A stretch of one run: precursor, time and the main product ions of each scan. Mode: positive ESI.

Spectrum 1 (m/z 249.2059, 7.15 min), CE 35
data = {100.962: 464, 117.096: 1110, 159.063: 213, 172.998: 9999, 174.037: 115, 175.171: 667, 191.165: 132, 193.200: 194, 203.111: 251, 204.997: 203, 206.076: 204, 206.968: 135, 221.050: 299, 223.107: 132, 224.182: 114, 231.072: 1365, 232.170: 134}

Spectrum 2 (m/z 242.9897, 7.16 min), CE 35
data = {71.076: 1096, 83.953: 1698, 104.950: 550, 118.100: 150, 128.165: 384, 131.115: 283, 135.116: 397, 137.926: 1169, 139.922: 401, 145.191: 1857, 151.058: 378, 158.999: 1143, 169.047: 377, 170.139: 378, 170.915: 858, 179.121: 1518, 186.226: 1249, 195.154: 169, 197.131: 9999, 200.142: 840, 201.007: 245, 201.975: 4443, 207.045: 970, 208.231: 283, 208.965: 453, 214.137: 549, 215.201: 436, 224.274: 4052, 225.128: 9071, 226.256: 2135, 234.081: 792}

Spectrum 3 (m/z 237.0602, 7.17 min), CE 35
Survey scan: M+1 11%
data = {113.110: 569, 166.104: 2218, 167.078: 269, 169.120: 330, 177.038: 466, 186.184: 494, 186.975: 3313, 203.180: 105, 204.149: 2005, 204.873: 9999, 207.177: 129, 219.031: 260}

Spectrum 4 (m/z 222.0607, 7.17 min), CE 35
data = {113.145: 893, 143.144: 111, 152.079: 140, 169.142: 907, 186.834: 9999, 204.029: 1268, 204.958: 1384}

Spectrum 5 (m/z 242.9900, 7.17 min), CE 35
data = {84.962: 1911, 98.080: 503, 109.123: 1041, 113.029: 1081, 128.165: 1290, 154.026: 499, 159.143: 1499, 172.988: 186, 181.104: 186, 185.098: 165, 196.170: 2154, 197.170: 9999, 198.171: 747, 201.861: 3584, 215.072: 1404, 224.108: 2854, 225.120: 9896, 226.005: 545, 227.229: 749}

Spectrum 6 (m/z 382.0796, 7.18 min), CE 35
data = {178.099: 4628, 291.997: 290, 292.999: 182, 311.989: 1649, 312.958: 5434, 313.964: 9999, 363.226: 184, 364.168: 268}

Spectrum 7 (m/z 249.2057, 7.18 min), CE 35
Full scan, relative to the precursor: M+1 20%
data = {101.028: 507, 115.135: 2961, 117.061: 1147, 133.007: 176, 159.011: 162, 172.988: 9999, 174.998: 682, 191.192: 159, 203.215: 138, 204.806: 203, 206.021: 116, 221.103: 203, 230.892: 879, 231.792: 196}

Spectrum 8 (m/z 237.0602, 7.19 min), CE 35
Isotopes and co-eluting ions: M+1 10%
data = {86.104: 9999, 150.990: 294, 166.180: 2971, 167.079: 509, 177.077: 293, 180.201: 115, 186.847: 497, 204.773: 1737, 219.076: 147, 221.032: 107}

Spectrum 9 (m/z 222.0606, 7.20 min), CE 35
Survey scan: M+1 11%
data = {113.111: 722, 143.166: 156, 152.094: 170, 169.123: 815, 186.846: 9999, 203.917: 827, 204.758: 1572}

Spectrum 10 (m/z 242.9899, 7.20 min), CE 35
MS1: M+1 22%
data = {79.976: 1114, 99.056: 422, 119.087: 315, 128.168: 1470, 132.115: 1371, 143.057: 370, 144.191: 1730, 152.057: 532, 154.195: 341, 156.151: 693, 162.912: 1105, 165.161: 2390, 168.187: 451, 173.173: 1033, 186.772: 425, 189.997: 2002, 193.928: 795, 196.100: 5136, 197.241: 7861, 198.178: 1886, 199.010: 1732, 202.178: 1194, 207.904: 262, 212.066: 394, 214.148: 526, 224.103: 7250, 225.128: 9999, 226.089: 2261, 230.976: 635, 233.091: 762, 234.064: 526}

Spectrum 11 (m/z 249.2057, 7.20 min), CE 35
data = {115.061: 3435, 117.008: 1278, 132.950: 182, 173.129: 9999, 174.975: 622, 202.965: 126, 204.967: 345, 231.046: 771, 232.194: 111}

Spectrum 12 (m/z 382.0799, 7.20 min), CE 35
data = {178.116: 3222, 292.003: 245, 312.020: 982, 313.016: 3364, 313.991: 9999, 362.997: 161, 364.064: 327}

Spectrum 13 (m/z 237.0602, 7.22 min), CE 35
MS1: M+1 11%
data = {86.121: 9999, 151.147: 357, 166.116: 2937, 167.182: 443, 177.083: 194, 179.218: 108, 180.136: 317, 186.865: 1687, 191.041: 107, 204.893: 2990, 219.032: 422}

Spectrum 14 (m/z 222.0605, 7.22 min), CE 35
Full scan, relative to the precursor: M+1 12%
data = {113.110: 1083, 152.115: 181, 169.099: 811, 186.935: 9999, 204.167: 1102, 205.007: 920}

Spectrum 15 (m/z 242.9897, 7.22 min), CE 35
data = {109.145: 320, 113.059: 1285, 143.997: 1407, 145.181: 569, 152.089: 1010, 157.074: 724, 170.151: 563, 171.057: 1526, 178.111: 1084, 180.137: 2015, 184.947: 3610, 189.049: 811, 196.153: 5331, 197.194: 9999, 201.019: 3598, 201.965: 2966, 206.060: 857, 207.847: 442, 212.017: 3615, 214.118: 1241, 226.099: 1203, 227.265: 612}

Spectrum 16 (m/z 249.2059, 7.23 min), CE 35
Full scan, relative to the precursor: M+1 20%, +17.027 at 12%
data = {97.104: 123, 101.049: 622, 115.055: 2968, 117.004: 1523, 133.035: 239, 173.020: 9999, 175.006: 722, 191.056: 226, 203.255: 166, 231.110: 682}

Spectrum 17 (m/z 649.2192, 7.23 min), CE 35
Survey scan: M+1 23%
data = {287.942: 1122, 299.983: 292, 323.123: 565, 325.164: 2719, 326.675: 719, 342.932: 1500, 345.128: 2863, 362.875: 920, 383.169: 620, 389.238: 549, 428.129: 1302, 438.851: 674, 443.876: 297, 444.891: 3039, 455.068: 732, 457.310: 2268, 459.023: 1798, 462.338: 572, 472.776: 584, 474.975: 2932, 481.951: 765, 482.902: 366, 487.116: 674, 488.541: 742, 496.694: 316, 498.123: 742, 501.140: 561, 539.276: 1053, 556.824: 1894, 560.765: 607, 580.695: 1887, 587.248: 9999, 606.213: 538, 608.026: 1192, 612.390: 1052, 630.923: 2536}

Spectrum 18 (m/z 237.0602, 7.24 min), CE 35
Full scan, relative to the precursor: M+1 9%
data = {86.118: 8066, 88.097: 129, 113.112: 400, 166.106: 2025, 167.171: 176, 169.061: 507, 177.178: 310, 179.065: 104, 180.218: 179, 186.822: 4043, 202.850: 171, 204.230: 1970, 204.870: 9999, 219.179: 334}

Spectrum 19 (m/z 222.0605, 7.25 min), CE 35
data = {113.118: 928, 143.056: 128, 152.043: 275, 169.023: 778, 186.919: 9999, 204.051: 975, 204.932: 1282}

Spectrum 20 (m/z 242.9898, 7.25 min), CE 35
data = {127.082: 498, 144.055: 785, 144.897: 1100, 151.134: 558, 152.114: 438, 153.008: 292, 157.798: 510, 160.025: 803, 167.998: 680, 171.078: 202, 182.202: 828, 182.980: 655, 186.043: 593, 190.078: 316, 195.216: 412, 197.093: 6860, 197.969: 534, 202.016: 1241, 207.072: 279, 214.243: 1004, 220.008: 1750, 224.026: 1644, 225.204: 9999, 226.225: 704, 227.059: 2922}

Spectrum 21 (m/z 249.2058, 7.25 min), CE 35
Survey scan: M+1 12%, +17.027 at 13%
data = {115.073: 3259, 117.111: 1394, 132.967: 193, 158.953: 125, 173.020: 9999, 175.024: 603, 191.060: 173, 203.210: 175, 205.070: 165, 230.958: 762}

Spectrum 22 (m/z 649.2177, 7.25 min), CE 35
data = {245.179: 1096, 295.132: 720, 306.238: 2014, 307.062: 749, 309.194: 705, 318.905: 1003, 325.234: 1137, 327.001: 2578, 333.193: 843, 338.163: 3117, 345.112: 1172, 363.173: 2334, 378.402: 2756, 381.149: 1605, 435.257: 2430, 445.136: 3950, 458.674: 2907, 461.731: 1848, 469.046: 1745, 474.925: 4563, 485.292: 674, 502.552: 1380, 515.043: 608, 517.197: 2673, 538.880: 2178, 555.982: 1498, 557.025: 8227, 560.985: 1108, 587.124: 9999, 595.367: 1830, 605.363: 799, 612.823: 1483, 617.314: 4775, 621.249: 1382, 628.960: 1289, 631.475: 2983}

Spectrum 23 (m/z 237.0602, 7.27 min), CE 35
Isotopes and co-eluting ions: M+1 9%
data = {113.092: 823, 146.949: 199, 159.044: 210, 161.022: 157, 163.191: 102, 166.093: 9999, 167.198: 1306, 169.137: 724, 177.122: 768, 179.127: 320, 181.013: 111, 186.167: 954, 186.825: 4504, 191.205: 677, 192.931: 190, 195.104: 490, 207.154: 583, 219.194: 1119, 219.866: 113, 220.937: 307, 222.280: 150, 222.978: 360}

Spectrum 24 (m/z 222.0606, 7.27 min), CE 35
data = {143.012: 154, 152.125: 168, 169.038: 894, 186.886: 9999, 204.060: 954, 204.864: 1417}

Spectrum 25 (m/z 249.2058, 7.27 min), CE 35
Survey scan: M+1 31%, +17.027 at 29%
data = {101.111: 608, 115.069: 3064, 117.010: 1401, 133.174: 182, 173.075: 9999, 174.953: 663, 191.095: 150, 203.072: 211, 205.033: 393, 231.001: 758, 239.263: 109}

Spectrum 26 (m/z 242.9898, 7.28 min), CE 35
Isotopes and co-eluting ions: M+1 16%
data = {81.105: 875, 100.092: 629, 126.137: 408, 128.024: 479, 137.149: 886, 140.095: 461, 144.039: 1330, 148.879: 548, 151.934: 390, 154.147: 343, 169.116: 515, 179.089: 550, 181.082: 780, 184.992: 550, 196.163: 2861, 197.169: 9999, 198.097: 818, 200.027: 285, 202.059: 2578, 206.196: 1390, 207.242: 1069, 212.231: 1289, 214.008: 691, 215.222: 1748, 219.954: 1594, 224.146: 3510, 225.112: 5532, 226.001: 1111, 227.207: 143}

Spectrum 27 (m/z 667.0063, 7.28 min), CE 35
data = {309.078: 455, 326.710: 101, 370.991: 667, 412.156: 139, 416.908: 164, 420.515: 145, 443.655: 133, 444.902: 660, 462.957: 9999, 490.291: 148, 504.990: 106, 516.316: 131, 527.134: 162, 536.301: 105, 544.080: 282, 587.125: 102, 631.123: 176, 648.829: 1089, 649.772: 139, 650.383: 187, 651.376: 215, 651.997: 187}

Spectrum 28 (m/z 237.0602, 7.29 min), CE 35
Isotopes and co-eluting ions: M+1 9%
data = {103.067: 110, 107.043: 136, 113.088: 446, 136.957: 284, 147.087: 176, 151.198: 751, 153.054: 128, 159.208: 146, 161.058: 143, 169.117: 506, 175.165: 119, 177.113: 1756, 179.008: 613, 180.090: 995, 186.913: 4646, 191.144: 352, 192.967: 108, 195.110: 288, 204.222: 2878, 204.957: 9999, 207.015: 476, 209.192: 474, 219.065: 1839, 220.158: 225, 221.204: 900}

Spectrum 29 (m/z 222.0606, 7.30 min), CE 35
data = {113.134: 796, 143.008: 126, 152.070: 186, 169.086: 1134, 186.864: 9999, 204.175: 1357, 205.000: 1037}

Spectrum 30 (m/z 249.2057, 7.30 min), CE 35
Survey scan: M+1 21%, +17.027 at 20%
data = {101.068: 380, 113.892: 127, 115.139: 3088, 116.997: 1455, 132.939: 125, 158.815: 191, 173.088: 9999, 175.073: 762, 187.100: 102, 191.070: 185, 193.126: 120, 203.186: 238, 205.040: 305, 207.236: 111, 221.125: 189, 223.072: 103, 230.981: 980}

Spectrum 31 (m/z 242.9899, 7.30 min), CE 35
data = {76.991: 465, 123.960: 827, 135.071: 795, 144.148: 637, 154.154: 745, 155.824: 203, 158.186: 1777, 170.159: 905, 170.977: 854, 172.219: 828, 178.113: 228, 185.097: 1804, 195.089: 1581, 196.080: 3132, 197.174: 9999, 201.169: 871, 202.146: 3803, 211.956: 277, 224.287: 3757, 225.214: 4099, 225.831: 359, 234.225: 3835}

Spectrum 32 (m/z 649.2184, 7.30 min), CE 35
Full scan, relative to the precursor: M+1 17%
data = {201.155: 556, 255.033: 252, 284.838: 1492, 304.978: 323, 306.949: 396, 309.202: 936, 325.159: 1206, 365.228: 530, 369.227: 233, 401.119: 188, 422.487: 365, 436.929: 1948, 439.139: 1014, 441.383: 457, 444.877: 1759, 457.198: 872, 459.176: 499, 463.673: 706, 474.547: 795, 503.453: 209, 515.083: 1716, 530.272: 1620, 536.671: 494, 556.032: 353, 557.249: 2856, 587.221: 9999, 593.576: 366, 603.376: 1390, 612.886: 462, 614.372: 250, 617.093: 1391, 620.376: 622, 631.136: 706}

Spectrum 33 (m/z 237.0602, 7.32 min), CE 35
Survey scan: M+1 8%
data = {86.109: 9999, 87.122: 7372, 147.161: 125, 151.136: 226, 166.107: 3952, 167.161: 528, 177.179: 199, 180.116: 186, 191.194: 198, 195.014: 106, 204.828: 1443, 219.108: 268}

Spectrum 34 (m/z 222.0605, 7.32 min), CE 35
data = {113.101: 760, 130.023: 100, 152.153: 203, 168.983: 992, 186.876: 9999, 204.011: 1016, 204.768: 1691}

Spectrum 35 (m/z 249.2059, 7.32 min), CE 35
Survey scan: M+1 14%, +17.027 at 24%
data = {101.056: 604, 114.995: 3361, 117.000: 1432, 133.081: 226, 159.151: 119, 172.996: 9999, 174.970: 793, 203.011: 118, 204.938: 134, 221.107: 106, 231.020: 886}

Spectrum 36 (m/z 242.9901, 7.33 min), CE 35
data = {83.887: 559, 93.081: 604, 116.152: 456, 122.109: 536, 127.117: 904, 129.077: 1512, 131.986: 1756, 147.004: 513, 181.024: 984, 187.166: 558, 188.044: 257, 188.909: 304, 190.096: 448, 197.155: 9999, 199.135: 2204, 202.008: 4421, 206.189: 730, 214.236: 3945, 220.052: 1021, 222.164: 1219, 224.150: 5932, 225.170: 9286, 226.059: 239, 234.110: 796}

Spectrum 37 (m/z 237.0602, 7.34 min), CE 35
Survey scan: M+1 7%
data = {86.113: 9999, 151.149: 286, 166.120: 2800, 167.178: 343, 177.157: 416, 179.168: 125, 180.029: 180, 187.008: 507, 191.130: 149, 205.079: 1141, 207.119: 163, 219.129: 371}

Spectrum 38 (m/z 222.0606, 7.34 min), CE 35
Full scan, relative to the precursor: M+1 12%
data = {113.021: 855, 152.019: 296, 169.089: 945, 186.941: 9999, 204.029: 912, 204.871: 1518}

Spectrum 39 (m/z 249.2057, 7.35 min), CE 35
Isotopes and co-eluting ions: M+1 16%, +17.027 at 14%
data = {101.051: 565, 115.154: 2988, 117.084: 1363, 133.070: 177, 159.066: 107, 173.200: 9999, 175.015: 911, 191.077: 138, 203.169: 112, 221.159: 137, 231.013: 778}

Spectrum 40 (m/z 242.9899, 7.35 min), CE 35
data = {84.045: 958, 111.134: 229, 114.038: 495, 117.085: 618, 138.131: 654, 145.187: 788, 150.174: 312, 152.181: 336, 158.090: 951, 169.037: 695, 170.143: 148, 176.194: 832, 180.094: 765, 186.028: 947, 188.170: 165, 196.966: 9999, 199.033: 1302, 202.049: 2278, 207.058: 269, 211.255: 900, 213.197: 481, 214.188: 284, 215.169: 457, 224.124: 1466, 225.082: 8290, 235.210: 269}

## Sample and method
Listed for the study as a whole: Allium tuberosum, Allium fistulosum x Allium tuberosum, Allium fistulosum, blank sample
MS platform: LTQ-FT (Thermo Fisher Scientific)
Sample: tissue: leaf; cultivar: Kinumidori; organism: Allium tuberosum
Dataset: Comaparaive metabolite analysis of three Allium species
